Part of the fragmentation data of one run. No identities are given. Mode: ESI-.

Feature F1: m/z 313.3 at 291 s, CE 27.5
251.3(999)
252.2(172)
269.3(14)
295.2(538)
296.2(92)

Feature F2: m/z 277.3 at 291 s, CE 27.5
205.1(439)
206.2(45)
221.1(65)
233.1(999)
234.1(120)

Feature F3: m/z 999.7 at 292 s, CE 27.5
980.4(219)
982.4(51)
985.3(999)
986.2(18)

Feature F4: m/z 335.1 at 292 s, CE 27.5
207.1(29)
221.2(35)
233.2(25)
235.1(28)
259.2(33)
261.3(43)
263.1(32)
273.2(66)
285.1(40)
286.3(38)
287.2(999)
288.3(241)
289.2(553)
290.2(117)
291.2(82)
294.9(370)
298.3(32)
307.3(58)
315.2(161)
316.2(95)
317.3(228)
318.3(35)

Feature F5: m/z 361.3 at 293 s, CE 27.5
297.3(23)
299.2(999)
300.3(220)
317.2(224)
318.3(54)
325.3(28)
343.2(404)
344.3(88)

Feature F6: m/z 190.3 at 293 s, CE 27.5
79.0(1)
145.9(1)
168.9(1)
171.1(1)
190.3(999)

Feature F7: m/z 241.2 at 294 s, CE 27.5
82.9(26)
85.1(17)
110.9(80)
129.0(999)
130.0(19)
139.1(13)
183.9(13)
195.2(40)
197.1(58)
205.2(14)
221.1(34)
223.1(758)
224.2(35)

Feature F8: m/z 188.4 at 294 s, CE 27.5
59.0(2)
113.1(3)
127.1(2)
136.0(3)
158.9(4)
163.2(2)
168.1(14)
169.3(30)
188.5(999)

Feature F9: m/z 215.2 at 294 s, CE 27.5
169.1(338)
170.1(21)
171.1(29)
179.1(63)
195.1(49)
197.1(999)
198.0(68)

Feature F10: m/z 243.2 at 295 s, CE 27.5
98.9(41)
111.2(34)
112.1(38)
113.0(64)
125.1(46)
127.1(133)
128.0(98)
129.0(630)
130.0(526)
131.0(57)
184.8(38)
196.5(63)
197.2(479)
198.2(111)
212.8(135)
222.3(35)
224.1(999)
225.1(930)
226.2(187)
228.9(25)
241.4(36)
243.1(100)

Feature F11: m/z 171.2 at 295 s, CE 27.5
127.0(7)
153.0(10)
171.1(999)

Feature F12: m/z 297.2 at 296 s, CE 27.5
97.0(21)
133.1(17)
151.1(999)
152.2(19)
179.2(40)
195.0(11)
223.2(20)
225.0(420)
226.1(29)
228.8(12)
241.1(40)
252.5(12)
253.2(37)
254.2(15)
269.2(25)
280.2(17)
281.1(17)

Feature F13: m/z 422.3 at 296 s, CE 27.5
123.9(479)
151.0(50)
203.0(231)
229.0(39)
230.9(38)
232.0(281)
233.1(21)
256.1(334)
257.2(40)
269.0(20)
314.3(87)
316.0(999)
317.2(213)
377.1(39)
378.2(28)
390.2(39)
392.2(54)
403.8(48)
405.1(30)
406.3(51)
407.3(34)
422.1(22)

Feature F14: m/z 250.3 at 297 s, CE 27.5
137.1(320)
146.9(59)
171.2(120)
173.0(45)
177.1(81)
179.2(141)
184.9(57)
187.0(46)
188.8(50)
193.1(74)
195.1(50)
205.1(328)
207.2(81)
219.1(65)
220.1(196)
221.0(164)
228.1(78)
231.0(101)
234.1(135)
235.1(664)
236.0(122)
250.1(999)

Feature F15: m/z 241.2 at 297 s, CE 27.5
96.9(17)
111.0(32)
113.0(285)
114.1(20)
125.1(12)
127.1(999)
128.1(48)
129.0(101)
143.0(31)
169.3(16)
181.0(22)
184.0(141)
184.7(169)
191.9(17)
195.2(27)
196.2(49)
197.2(80)
198.2(32)
209.1(33)
223.1(366)
224.1(67)
225.1(61)

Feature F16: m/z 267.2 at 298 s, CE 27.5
113.1(28)
139.1(27)
141.0(28)
157.0(464)
167.0(82)
169.2(36)
179.1(653)
180.1(82)
181.1(178)
195.2(66)
204.3(27)
205.0(108)
206.2(28)
207.2(28)
221.4(33)
222.2(73)
223.2(389)
224.3(59)
225.1(28)
249.1(999)
250.3(68)
267.3(33)

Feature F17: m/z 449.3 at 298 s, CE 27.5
242.9(206)
285.1(52)
286.1(14)
355.2(60)
385.2(999)
386.2(197)
404.4(36)
406.3(11)
419.1(27)
430.4(11)
431.2(61)
432.3(27)

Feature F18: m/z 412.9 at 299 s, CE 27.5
369.0(999)

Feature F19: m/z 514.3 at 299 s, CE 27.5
352.4(14)
353.3(45)
354.3(23)
369.3(22)
370.2(15)
371.4(27)
372.3(9)
402.4(9)
412.4(15)
413.5(16)
414.5(10)
430.4(13)
432.3(18)
433.3(10)
450.3(10)
453.5(8)
470.3(11)
495.5(11)
496.3(74)
497.4(29)
512.4(10)
514.3(999)

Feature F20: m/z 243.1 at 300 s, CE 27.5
97.1(45)
99.0(79)
125.1(12)
127.2(149)
141.1(12)
143.0(18)
158.2(11)
197.2(999)
198.1(32)
199.2(15)
207.3(157)
212.9(13)
223.1(181)
224.2(97)
225.2(204)
243.2(93)

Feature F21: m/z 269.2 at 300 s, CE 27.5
113.1(13)
155.1(15)
167.0(16)
168.2(33)
169.1(415)
170.0(21)
171.1(20)
179.1(11)
181.2(30)
183.2(20)
195.0(15)
197.0(62)
207.1(40)
209.3(65)
223.2(59)
224.2(17)
225.1(48)
233.2(19)
249.2(18)
251.1(999)
252.2(96)
269.2(19)

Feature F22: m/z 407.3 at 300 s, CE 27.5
251.2(61)
289.2(112)
290.2(21)
325.2(71)
326.4(23)
327.3(113)
328.4(32)
333.2(18)
341.4(31)
343.2(763)
344.2(198)
345.3(999)
346.3(250)
351.4(17)
353.3(175)
354.3(46)
362.5(19)
363.3(17)
371.3(118)
372.3(29)
389.4(74)
390.3(16)

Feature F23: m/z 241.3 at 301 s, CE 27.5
81.0(15)
83.0(131)
84.0(11)
139.1(62)
140.0(12)
141.2(29)
157.1(257)
158.1(22)
197.2(150)
198.1(23)
223.2(999)
224.1(139)

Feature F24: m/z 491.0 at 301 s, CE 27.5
209.2(15)
291.7(18)
317.3(28)
384.9(22)
386.0(20)
396.3(18)
407.4(35)
408.6(18)
416.4(15)
429.3(999)
430.2(17)
432.4(17)
433.4(18)
445.6(28)
446.4(28)
447.2(103)
458.3(17)
472.1(43)
473.2(699)
474.2(37)
484.4(21)
491.0(77)

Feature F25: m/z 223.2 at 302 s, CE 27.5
95.9(144)
98.0(19)
124.0(99)
141.0(999)
195.1(48)
205.1(60)
223.1(29)

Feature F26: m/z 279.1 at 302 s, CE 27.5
179.1(11)
205.1(13)
217.0(15)
233.1(981)
234.2(70)
235.1(34)
236.3(14)
261.1(999)
262.2(89)

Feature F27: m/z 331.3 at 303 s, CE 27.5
286.2(14)
313.3(999)
314.3(244)
331.2(48)

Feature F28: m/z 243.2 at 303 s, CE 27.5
82.9(23)
85.0(33)
141.1(132)
157.1(21)
197.2(999)
198.2(90)
199.2(37)
207.2(83)
223.1(86)
224.2(15)
225.2(141)
226.3(16)
243.1(18)

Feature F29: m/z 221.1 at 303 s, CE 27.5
123.1(65)
177.1(999)
201.1(21)
203.2(88)
221.1(13)

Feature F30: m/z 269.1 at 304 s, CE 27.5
112.9(20)
123.0(19)
127.0(28)
141.0(255)
153.1(68)
155.0(191)
157.0(331)
169.1(16)
171.1(21)
223.2(42)
224.3(12)
225.3(120)
226.3(17)
233.2(23)
251.2(999)
252.3(12)

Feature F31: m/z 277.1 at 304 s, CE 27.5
205.2(625)
233.1(999)

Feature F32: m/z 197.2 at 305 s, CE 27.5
59.0(6)
82.9(9)
97.0(6)
135.1(6)
153.1(20)
154.1(10)
164.1(8)
165.1(20)
169.1(5)
179.1(214)
180.1(24)
181.0(8)
182.0(7)
197.1(999)

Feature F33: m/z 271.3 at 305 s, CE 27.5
139.0(12)
140.2(32)
141.1(32)
142.1(27)
156.0(14)
157.2(18)
181.1(14)
183.1(45)
209.2(54)
210.3(14)
211.2(312)
212.2(43)
225.2(726)
226.2(270)
227.2(27)
229.2(12)
251.2(16)
252.2(330)
253.2(999)
254.2(177)
269.2(59)
271.3(29)

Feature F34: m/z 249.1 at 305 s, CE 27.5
205.2(999)
206.1(48)

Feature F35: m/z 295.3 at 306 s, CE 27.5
183.0(18)
185.1(586)
186.1(59)
188.9(91)
209.2(34)
223.1(23)
225.1(15)
236.4(12)
237.2(68)
250.3(13)
251.2(118)
252.2(20)
276.4(55)
277.3(999)
278.2(158)
295.1(10)

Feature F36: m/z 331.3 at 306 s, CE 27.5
313.3(999)
314.3(211)
331.3(42)

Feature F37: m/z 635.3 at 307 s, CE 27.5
227.0(20)
245.1(15)
253.3(38)
307.0(132)
381.2(43)
389.2(11)
407.2(999)
408.4(138)
463.3(98)
464.3(23)
481.2(234)
482.3(61)
543.2(144)
544.3(57)
561.3(14)
617.3(14)

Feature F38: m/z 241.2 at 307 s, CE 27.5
141.0(999)

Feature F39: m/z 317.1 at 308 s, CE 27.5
229.1(22)
253.2(11)
273.1(999)
299.2(21)

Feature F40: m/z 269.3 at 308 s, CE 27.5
111.0(115)
112.0(14)
124.9(17)
127.0(101)
139.1(27)
141.2(25)
155.1(82)
157.1(46)
171.2(26)
197.1(26)
223.3(30)
225.2(999)
226.2(137)
251.2(335)
252.2(60)
269.2(25)

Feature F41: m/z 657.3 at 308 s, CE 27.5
245.0(305)
246.1(17)
253.2(122)
254.3(18)
329.0(469)
330.0(27)
346.9(10)
381.1(35)
389.2(16)
403.0(67)
421.1(22)
481.2(999)
482.4(198)
565.2(463)
566.2(107)

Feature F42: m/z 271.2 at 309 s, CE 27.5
88.0(13)
113.1(18)
125.0(24)
127.1(158)
127.9(17)
141.1(67)
143.0(28)
155.1(18)
223.3(12)
225.2(765)
226.2(145)
235.2(30)
251.3(15)
253.2(999)
254.1(154)
269.3(25)
271.2(36)

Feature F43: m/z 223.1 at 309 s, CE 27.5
83.0(16)
97.0(14)
178.3(11)
179.2(27)
203.2(27)
205.1(999)
223.2(221)

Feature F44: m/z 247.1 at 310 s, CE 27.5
149.1(96)
175.3(13)
203.2(999)
229.1(32)

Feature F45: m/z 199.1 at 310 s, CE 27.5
181.1(7)
199.1(999)

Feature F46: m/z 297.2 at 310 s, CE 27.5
169.0(100)
183.1(14)
185.1(999)
186.1(40)
197.0(16)
251.3(20)
279.2(604)
280.3(80)

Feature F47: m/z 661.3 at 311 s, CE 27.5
227.1(14)
245.1(82)
279.1(12)
307.1(68)
381.2(13)
415.3(11)
433.3(999)
434.4(163)
489.3(94)
490.3(41)
507.3(262)
508.4(48)
569.3(156)
570.3(34)
587.3(14)

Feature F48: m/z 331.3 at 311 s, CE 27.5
279.3(37)
313.2(999)
314.2(236)
331.2(49)

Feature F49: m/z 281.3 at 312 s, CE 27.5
149.0(41)
149.9(51)
163.2(94)
169.2(47)
183.2(35)
189.3(31)
197.2(61)
206.8(142)
208.3(38)
224.0(38)
233.3(61)
236.0(124)
237.1(320)
247.1(169)
248.5(45)
249.2(64)
251.2(97)
253.2(32)
262.2(77)
263.3(999)
264.1(108)
281.5(694)

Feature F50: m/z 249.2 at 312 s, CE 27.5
151.2(53)
177.0(11)
204.0(44)
205.1(999)
229.2(19)
231.2(165)
247.2(14)
249.1(10)

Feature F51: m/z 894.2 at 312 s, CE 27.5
747.4(240)
771.6(17)
773.5(243)
774.5(102)
817.4(56)
818.5(11)
830.5(12)
832.5(999)

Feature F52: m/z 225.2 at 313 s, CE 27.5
207.1(64)
208.2(6)
225.1(999)

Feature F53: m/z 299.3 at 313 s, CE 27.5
113.0(28)
139.2(26)
140.2(29)
156.0(24)
167.1(46)
169.0(108)
183.0(304)
184.0(308)
184.9(267)
186.1(42)
198.0(34)
199.1(32)
226.3(29)
234.2(29)
239.2(46)
253.3(570)
254.2(264)
255.2(31)
281.2(999)
282.3(185)
283.1(41)
299.2(57)

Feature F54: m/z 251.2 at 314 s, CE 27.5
151.2(11)
152.2(34)
205.3(119)
206.2(999)
207.2(74)
212.1(10)
230.2(18)
232.2(105)
233.1(24)
248.1(58)

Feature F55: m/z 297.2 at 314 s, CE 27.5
139.0(232)
139.9(21)
143.1(19)
155.1(171)
156.0(19)
167.0(27)
169.9(33)
183.0(999)
184.0(734)
185.0(62)
198.1(81)
199.1(24)
225.1(60)
225.9(21)
233.2(105)
239.1(30)
251.2(33)
253.2(917)
254.2(107)
279.1(106)
281.2(26)
297.3(347)

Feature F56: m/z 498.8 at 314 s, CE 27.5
225.0(212)
249.2(805)
250.0(137)
298.0(102)
301.3(93)
349.4(93)
425.3(999)
426.3(313)
428.3(106)
435.5(144)
437.3(215)
438.4(158)
441.3(114)
453.2(358)
454.4(342)
455.4(278)
461.7(121)
466.6(140)
467.4(257)
479.2(210)
480.3(147)
481.4(340)

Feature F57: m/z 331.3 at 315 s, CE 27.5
313.3(999)
314.3(191)
331.2(35)

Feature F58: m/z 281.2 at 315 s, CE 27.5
96.7(45)
127.1(31)
141.0(38)
181.1(30)
183.2(32)
190.9(40)
193.2(29)
206.9(62)
208.3(38)
224.0(44)
233.8(57)
235.0(57)
236.5(54)
237.3(156)
238.3(56)
248.4(36)
249.2(24)
251.3(32)
253.2(33)
263.2(999)
264.3(185)
281.3(991)

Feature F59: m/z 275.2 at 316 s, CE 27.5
177.1(118)
231.2(999)
257.2(70)

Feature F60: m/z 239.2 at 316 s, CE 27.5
221.2(90)
223.0(7)
239.2(999)

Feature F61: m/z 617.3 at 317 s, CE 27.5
203.2(23)
223.1(80)
241.0(465)
242.0(18)
257.2(260)
258.2(53)
259.1(12)
301.2(885)
302.2(178)
315.1(812)
316.1(89)
333.1(62)
437.2(999)
438.3(154)
455.3(25)

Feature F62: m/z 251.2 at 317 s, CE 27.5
83.0(10)
96.9(15)
179.0(12)
182.1(15)
205.2(21)
215.1(30)
231.2(19)
233.2(999)
234.3(177)
251.1(196)

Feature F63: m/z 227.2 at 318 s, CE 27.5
209.2(25)
227.1(999)

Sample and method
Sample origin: Rattus norvegicus
Acquired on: Thermo Q Exactive Orbitrap
Material: brain tissue
Method: negative mode, reversed phase C18-PFP
Run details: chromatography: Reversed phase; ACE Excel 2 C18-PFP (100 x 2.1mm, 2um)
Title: Cocaine administration and withdrawal
